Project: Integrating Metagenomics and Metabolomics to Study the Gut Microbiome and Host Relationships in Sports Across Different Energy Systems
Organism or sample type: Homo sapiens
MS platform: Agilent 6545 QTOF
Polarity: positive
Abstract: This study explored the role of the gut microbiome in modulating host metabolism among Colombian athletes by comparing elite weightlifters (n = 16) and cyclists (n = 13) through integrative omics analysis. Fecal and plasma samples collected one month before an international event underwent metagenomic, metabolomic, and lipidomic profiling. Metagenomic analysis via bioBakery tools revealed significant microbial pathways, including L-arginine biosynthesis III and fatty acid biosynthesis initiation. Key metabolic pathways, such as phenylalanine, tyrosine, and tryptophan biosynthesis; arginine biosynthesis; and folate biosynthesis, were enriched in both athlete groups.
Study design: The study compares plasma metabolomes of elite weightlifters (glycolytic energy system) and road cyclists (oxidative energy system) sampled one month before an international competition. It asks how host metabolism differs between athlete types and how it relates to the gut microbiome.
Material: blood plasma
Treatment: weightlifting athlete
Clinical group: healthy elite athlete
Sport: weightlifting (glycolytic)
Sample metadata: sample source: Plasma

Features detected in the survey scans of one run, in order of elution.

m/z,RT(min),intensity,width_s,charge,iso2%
664.262,7.59,1.8e3,11,-,-
948.447,7.59,1.4e3,10,2,-
947.653,7.61,1.6e3,10,-,-
737.287,7.63,2.6e3,9,-,-
207.175,7.63,2.5e3,28,-,-
715.608,7.63,1.8e3,9,-,-
209.117,7.66,5.0e3,4,-,-
251.128,7.66,2.3e3,5,-,-
87.924,7.66,1.6e3,16,-,-
804.686,7.66,1.6e3,15,-,-
466.316,7.68,8.8e3,5,-,-
412.285,7.68,8.4e3,6,1,-
430.295,7.68,7.1e3,4,1,-
448.306,7.68,4.4e3,7,-,-
1047.836,7.68,2.6e3,7,-,-
488.298,7.68,2.4e3,5,-,-
1047.728,7.68,2.1e3,8,-,-
128.950,7.68,1.6e3,10,-,-
337.252,7.68,1.3e3,5,-,-
1048.173,7.68,1.2e3,9,-,-
414.301,7.69,2.5e3,6,-,-
266.249,7.69,2.3e3,4,-,-
432.311,7.69,1.8e3,4,-,-
210.186,7.69,1.3e3,8,-,-
1080.072,7.71,1.6e3,10,3,-
118.943,7.71,1.2e3,8,-,-
948.369,7.72,2.6e3,16,-,-
972.167,7.72,1.5e3,8,-,-
972.364,7.72,1.2e3,6,-,-
156.974,7.77,1.5e3,4,-,-
255.211,7.77,1.4e3,3,-,-
328.248,7.79,7.5e3,5,1,-
106.942,7.79,1.6e3,43,-,-
149.023,7.81,4.4e3,5,-,-
177.127,7.81,3.2e3,5,-,-
585.271,7.81,2.3e3,5,-,-
165.091,7.81,1.2e3,5,-,-
233.190,7.86,4.2e3,4,-,-
257.175,7.86,4.2e3,4,-,-
198.185,7.87,5.2e3,4,1,-
275.201,7.87,3.9e3,4,-,-
72.946,7.87,2.1e3,84,-,-
113.964,7.89,2.8e3,4,-,-
249.222,7.89,2.1e3,14,-,-
360.275,7.89,2.0e3,3,-,-
122.054,7.91,1.4e3,13,-,-
347.223,7.94,3.4e3,4,-,-
117.935,7.96,1.7e3,11,-,-
346.010,7.97,1.3e3,9,-,-
107.049,7.99,7.2e3,6,-,-
334.123,7.99,3.4e3,6,-,-
295.063,7.99,3.3e3,5,-,-
318.079,7.99,2.5e3,4,-,-
261.080,7.99,2.0e3,5,-,-
147.080,7.99,1.7e3,7,-,-
107.086,7.99,1.3e3,14,-,-
384.276,8.01,1.4e3,4,-,-
205.123,8.01,1.3e3,5,-,-
228.196,8.02,1.9e3,12,-,-
123.117,8.02,1.6e3,10,-,-
149.059,8.02,1.6e3,13,-,-
76.944,8.02,1.2e3,7,-,-
223.133,8.04,5.7e3,6,-,-
109.101,8.04,4.0e3,10,-,-
613.302,8.05,2.1e3,4,-,-
211.169,8.05,1.7e3,12,-,-
95.085,8.07,2.7e3,8,-,-
250.178,8.09,5.6e3,9,1,-
193.159,8.09,1.7e3,12,-,-
340.249,8.10,5.5e3,4,1,-
175.148,8.10,1.5e3,8,-,-
260.047,8.14,3.6e3,4,-,-
662.412,8.14,2.4e3,4,-,-
948.366,8.14,1.4e3,11,-,-
116.974,8.14,1.3e3,36,-,-
261.055,8.15,4.1e3,4,-,-
195.102,8.15,1.6e3,5,-,-
279.094,8.17,8.6e3,5,1,-
225.043,8.17,2.5e3,6,-,-
223.064,8.19,1.8e3,6,-,-
67.998,8.20,1.7e3,24,-,-
158.027,8.20,1.3e3,8,-,-
77.039,8.22,3.6e3,7,-,-
737.622,8.22,1.8e3,9,-,-
222.113,8.22,1.4e3,20,-,-
330.265,8.24,3.8e3,4,-,-
225.197,8.29,3.1e3,4,1,-
718.278,8.29,1.4e3,9,-,-
430.317,8.30,1.9e3,3,-,-
289.217,8.32,3.7e3,4,-,-
102.013,8.32,1.2e3,5,-,-
416.316,8.34,3.3e3,6,1,-
186.100,8.35,4.3e3,4,-,-
184.088,8.35,1.5e3,4,-,-
249.222,8.42,3.5e3,13,1,-
233.117,8.43,2.1e3,4,-,-
273.110,8.45,2.8e3,5,-,-
305.047,8.45,2.6e3,4,-,-
149.059,8.45,2.1e3,4,-,-
205.123,8.45,1.4e3,6,-,-
987.952,8.48,2.4e3,8,-,-
988.061,8.48,2.1e3,7,-,-
106.942,8.48,1.7e3,7,-,-
988.284,8.48,1.6e3,10,-,-
987.837,8.48,1.6e3,14,-,-
285.289,8.48,1.5e3,5,-,-
366.264,8.48,1.3e3,5,-,-
889.263,8.50,1.4e3,8,-,-
342.264,8.52,8.4e3,5,1,-
883.757,8.52,3.9e3,5,-,-
883.556,8.52,2.8e3,7,2,-
981.893,8.52,2.4e3,6,-,-
883.456,8.52,2.3e3,7,-,-
959.827,8.52,2.2e3,7,-,-
883.352,8.52,1.7e3,6,-,-
959.393,8.52,1.7e3,8,3,-
982.007,8.52,1.3e3,9,-,-
981.617,8.53,8.5e3,9,3,-
1079.431,8.53,5.7e3,6,-,-
981.503,8.53,5.6e3,7,3,-
1079.304,8.53,5.4e3,7,2,-
981.394,8.53,4.3e3,6,3,-
883.859,8.53,4.2e3,5,-,-
365.279,8.53,3.1e3,4,-,-
883.654,8.53,2.7e3,10,-,-
105.070,8.53,1.4e3,6,-,-
1079.178,8.55,4.2e3,5,2,-
1079.056,8.55,2.6e3,6,2,-
959.494,8.55,2.6e3,7,-,-
1079.923,8.55,2.1e3,6,-,-
1063.297,8.55,2.1e3,5,-,-
981.279,8.55,1.9e3,14,2,-
1063.421,8.55,1.9e3,6,-,-
887.755,8.57,6.0e3,7,-,-
986.114,8.57,4.0e3,7,-,-
988.171,8.57,2.3e3,9,-,-
301.287,8.57,1.7e3,4,-,-
1063.170,8.57,1.6e3,6,-,-
992.393,8.57,1.6e3,4,-,-
1063.552,8.57,1.5e3,7,-,-
991.939,8.57,1.4e3,15,3,-
992.494,8.57,1.3e3,7,-,-
85.942,8.57,1.2e3,13,-,-
1093.057,8.58,8.7e3,9,2,-
971.829,8.58,5.7e3,8,-,-
887.554,8.58,4.8e3,6,-,-
1093.809,8.58,4.8e3,7,-,-
986.223,8.58,4.3e3,10,2,-
972.164,8.58,3.8e3,9,-,-
887.453,8.58,3.4e3,9,2,-
887.352,8.58,3.4e3,9,2,-
986.561,8.58,2.7e3,8,-,-
888.054,8.58,2.3e3,6,-,-
883.959,8.58,2.2e3,10,-,-
988.714,8.58,1.9e3,8,-,-
988.831,8.58,1.5e3,7,-,-
1093.745,8.58,1.4e3,7,-,-
980.225,8.60,6.0e3,9,-,-
971.940,8.60,5.3e3,7,-,-
980.336,8.60,4.6e3,4,-,-
887.654,8.60,4.3e3,10,-,-
971.717,8.60,4.1e3,11,3,-
972.271,8.60,3.4e3,6,-,-
980.450,8.60,3.1e3,5,-,-
986.450,8.60,2.7e3,9,-,-
1093.233,8.60,2.5e3,7,-,-
988.611,8.60,2.1e3,9,-,-
981.177,8.60,1.4e3,14,-,-
1000.007,8.60,1.3e3,10,-,-
583.256,8.62,7.7e3,4,1,-
882.455,8.62,5.1e3,8,-,-
1092.931,8.62,4.9e3,10,1,-
81.938,8.62,4.1e3,38,-,-
985.604,8.62,4.0e3,9,-,-
1089.311,8.62,3.3e3,11,-,-
881.553,8.62,3.0e3,8,-,-
882.554,8.62,2.8e3,8,-,-
977.611,8.62,2.5e3,4,-,-
971.493,8.62,1.9e3,8,2,-
977.935,8.62,1.8e3,8,-,-
971.877,8.62,1.7e3,13,2,-
968.504,8.62,1.6e3,11,-,-
815.425,8.62,1.6e3,9,1,-
1050.665,8.62,1.6e3,7,-,-
887.143,8.62,1.5e3,16,1,-
991.708,8.62,1.4e3,5,-,-
884.356,8.62,1.4e3,7,-,-
874.849,8.62,1.4e3,8,-,-
989.058,8.62,1.3e3,6,-,-
1021.651,8.62,1.2e3,13,-,-
874.753,8.62,1.2e3,5,-,-
416.214,8.63,6.4e3,10,1,-
702.341,8.63,4.2e3,9,1,-
982.388,8.63,4.1e3,6,-,-
979.277,8.63,3.8e3,6,-,-
471.270,8.63,3.2e3,4,-,-
1050.287,8.63,2.7e3,7,-,-
1083.803,8.63,2.6e3,8,-,-
1092.800,8.63,2.5e3,7,-,-
977.722,8.63,2.4e3,10,-,-
